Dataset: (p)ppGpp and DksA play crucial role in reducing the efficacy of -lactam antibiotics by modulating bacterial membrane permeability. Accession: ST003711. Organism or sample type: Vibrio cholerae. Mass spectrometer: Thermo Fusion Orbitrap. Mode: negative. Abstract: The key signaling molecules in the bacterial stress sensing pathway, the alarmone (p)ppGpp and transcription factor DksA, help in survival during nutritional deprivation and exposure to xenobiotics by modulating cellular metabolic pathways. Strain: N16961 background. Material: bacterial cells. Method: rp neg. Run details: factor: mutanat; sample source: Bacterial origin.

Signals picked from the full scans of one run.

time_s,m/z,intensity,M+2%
760,146.0457,3.2e3,-
760,111.0086,2.7e3,-
760,272.9122,2.7e3,-
762,114.9896,8.9e3,-
762,181.9766,6.2e3,-
763,130.9440,2.9e4,-
763,237.9304,4.0e3,-
763,237.9563,3.4e3,-
763,401.8530,3.3e3,-
763,596.6669,3.3e3,-
763,172.9413,3.3e3,-
765,187.8609,2.0e4,-
765,91.0143,1.4e4,-
765,255.2332,3.4e3,-
765,179.0561,3.1e3,-
765,213.9152,2.6e3,-
767,76.9878,3.8e3,-
769,136.8630,1.6e4,-
769,164.9984,5.2e3,-
769,344.9114,4.4e3,-
769,410.9354,4.3e3,-
769,458.8685,2.8e3,-
770,192.9934,2.9e4,-
770,242.9760,9.6e3,-
770,320.9534,6.6e3,-
770,88.9879,4.8e3,-
770,135.0311,4.4e3,-
772,90.9934,1.4e4,-
772,270.9710,1.3e4,-
772,365.8886,4.2e3,-
772,416.8472,3.4e3,-
772,204.9934,3.2e3,-
772,392.9303,3.0e3,-
774,114.9897,9.0e3,-
774,136.8617,5.7e3,-
774,91.2349,4.6e3,-
774,152.9253,4.3e3,-
774,183.0662,4.1e3,-
774,94.9948,3.8e3,-
776,159.9863,4.0e3,-
778,202.9610,5.5e3,-
778,250.1450,4.0e3,-
778,130.9575,3.4e3,-
778,339.8835,2.8e3,-
779,131.9799,3.7e3,-
779,201.1132,3.5e3,-
779,218.9314,3.2e3,-
781,396.8912,4.9e3,-
781,588.6561,4.3e3,-
781,292.9584,4.2e3,-
781,232.9350,3.5e3,-
781,617.2251,3.3e3,-
781,338.9165,3.3e3,-
781,306.9244,3.2e3,-
781,172.0978,3.0e3,-
783,327.8594,4.3e3,-
783,478.9226,3.7e3,-
783,185.1183,3.5e3,-
783,233.8612,3.5e3,-
783,314.9529,3.1e3,-
785,269.2125,4.7e3,-
785,387.8762,3.3e3,-
785,74.0246,2.9e3,-
786,116.0351,3.0e4,-
786,112.0232,3.5e3,-
786,203.8863,3.1e3,-
786,138.8600,2.5e3,-
788,196.9438,1.6e4,-
788,133.0141,4.3e3,-
788,354.9454,4.1e3,-
788,285.9430,3.2e3,-
790,236.9365,4.4e3,-
790,565.0481,4.1e3,-
790,208.9415,3.3e3,-
790,232.9445,3.2e3,-
792,90.7729,6.5e3,-
792,596.6668,5.5e3,-
792,440.9117,4.2e3,-
792,352.9121,3.4e3,-
793,459.8755,3.3e3,-
793,199.8497,2.5e3,-
795,364.9352,4.9e3,-
795,135.0310,4.5e3,-
795,125.0243,3.3e3,-
795,172.9578,2.9e3,-
795,240.9029,2.7e3,-
795,91.0292,2.2e3,-
797,91.0145,1.3e4,-
797,409.0064,4.8e3,-
797,123.0279,4.4e3,-
797,222.9501,3.9e3,-
797,150.9467,3.3e3,-
797,444.8902,2.7e3,-
799,134.0471,3.3e4,-
799,197.8898,3.2e4,-
799,326.9035,2.9e4,-
799,102.9486,2.2e4,-
799,216.8771,2.0e4,-
799,170.8708,2.0e4,-
799,136.9097,1.6e4,-
799,188.9331,1.4e4,-
799,141.8680,1.4e4,-
799,136.8630,1.4e4,-
799,172.8678,1.3e4,-
799,144.9432,1.2e4,-
799,307.8562,1.1e4,-
799,224.9088,1.1e4,-
799,126.8809,1.1e4,-
799,241.8992,1.1e4,-
799,185.8656,1.1e4,-
799,343.8937,1.1e4,-
799,316.8746,9.0e3,-
799,199.8869,9.0e3,-
799,143.8650,8.6e3,-
799,248.8872,8.2e3,-
799,191.9303,7.1e3,-
799,396.8912,6.5e3,-
799,278.9028,5.6e3,-
799,166.8331,5.3e3,-
799,367.9068,3.9e3,-
799,317.9516,3.4e3,-
799,220.8452,3.0e3,-
799,127.0763,2.3e3,-
801,392.8687,4.3e3,-
801,186.9340,4.2e3,-
801,157.8629,3.8e3,-
801,492.8060,2.6e3,-
803,414.9123,6.8e3,-
803,286.9190,3.9e3,-
803,232.8588,3.2e3,-
804,187.9343,4.1e3,-
806,238.9571,4.3e3,-
806,88.0120,4.0e3,-
806,181.9472,3.4e3,-
806,85.0293,3.3e3,-
806,179.0349,3.2e3,-
806,122.0327,2.2e3,-
808,90.9926,1.8e4,-
808,442.0528,5.8e3,-
808,378.8966,4.2e3,-
808,403.5559,3.8e3,-
808,159.8938,3.2e3,-
808,215.0099,2.8e3,-
810,456.8789,3.5e3,-
811,73.0293,4.5e3,-
811,167.9730,3.3e3,-
811,486.9034,3.0e3,-
813,440.8893,3.9e3,-
813,217.8502,3.8e3,-
813,385.8738,3.3e3,-
813,141.0192,3.0e3,-
813,130.9575,2.9e3,-
813,249.9050,2.9e3,-
813,243.9471,2.8e3,-
815,245.9505,4.8e3,-
815,410.9353,4.0e3,-
815,216.8803,3.9e3,-
815,383.0523,3.4e3,-
815,360.9710,3.4e3,-
815,74.0246,2.9e3,-
817,320.9039,4.1e3,-
817,276.9240,3.7e3,-
817,203.8444,3.0e3,-
817,156.8947,3.0e3,-
817,420.8692,3.0e3,-
817,576.8639,2.3e3,-
819,116.0351,2.6e4,-
819,208.9364,8.8e3,-
819,200.9652,3.4e3,-
819,204.9934,3.2e3,-
819,174.8286,3.2e3,-
820,91.2348,7.6e3,-
820,482.8997,4.3e3,-
820,253.8270,4.0e3,-
820,218.9323,3.4e3,-
822,387.8759,2.4e3,-
822,190.9772,2.3e3,-
824,91.0141,1.4e4,-
826,365.8837,5.0e3,-
829,208.9365,1.0e4,-
829,250.1451,3.4e3,-
833,241.8826,3.1e3,-
